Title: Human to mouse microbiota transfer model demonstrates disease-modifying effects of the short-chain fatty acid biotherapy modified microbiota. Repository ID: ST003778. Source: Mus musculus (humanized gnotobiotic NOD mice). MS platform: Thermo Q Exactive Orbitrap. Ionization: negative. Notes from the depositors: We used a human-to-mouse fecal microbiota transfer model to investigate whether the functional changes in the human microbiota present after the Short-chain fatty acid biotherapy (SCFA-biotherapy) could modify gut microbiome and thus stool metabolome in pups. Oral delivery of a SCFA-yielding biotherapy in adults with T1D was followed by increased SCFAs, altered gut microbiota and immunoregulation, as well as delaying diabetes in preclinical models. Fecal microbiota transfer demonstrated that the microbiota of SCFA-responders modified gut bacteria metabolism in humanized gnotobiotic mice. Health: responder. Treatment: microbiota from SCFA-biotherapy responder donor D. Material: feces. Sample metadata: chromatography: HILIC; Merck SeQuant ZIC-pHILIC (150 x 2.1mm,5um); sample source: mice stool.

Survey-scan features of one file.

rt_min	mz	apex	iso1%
5.51	136.0691	3.9e5	-
5.53	535.3634	7.9e5	-
5.53	262.1311	3.3e5	-
5.54	299.0563	7.9e5	-
5.54	304.1176	5.5e5	-
5.54	315.0994	3.9e5	-
5.54	319.5761	3.6e5	-
5.54	295.1134	3.2e5	-
5.56	166.0543	1.1e6	-
5.56	351.2175	2.8e5	-
5.57	272.0930	3.5e5	-
5.57	269.0065	3.4e5	-
5.57	269.0769	3.2e5	-
5.57	201.0767	2.7e5	-
5.59	291.6457	5.4e5	-
5.59	431.2518	3.6e5	-
5.59	337.0930	3.2e5	-
5.59	130.0589	2.9e5	-
5.59	471.3140	2.8e5	-
5.59	353.0874	2.7e5	-
5.60	411.2380	2.8e5	-
5.62	268.9899	3.3e5	-
5.63	261.1270	2.0e6	-
5.63	264.1432	4.2e5	-
5.63	235.1183	4.1e5	-
5.63	285.0404	3.3e5	-
5.63	414.2366	3.0e5	-
5.63	169.0507	3.0e5	-
5.63	373.1879	2.8e5	-
5.65	303.0904	6.9e5	-
5.65	283.0616	5.1e5	-
5.65	299.1284	5.0e5	-
5.65	279.0858	3.1e5	-
5.66	621.2675	4.1e5	-
5.66	595.2438	3.9e5	-
5.66	472.2412	3.6e5	-
5.66	350.1517	3.3e5	-
5.66	941.5098	3.3e5	-
5.66	228.0876	3.2e5	-
5.66	341.1459	3.2e5	-
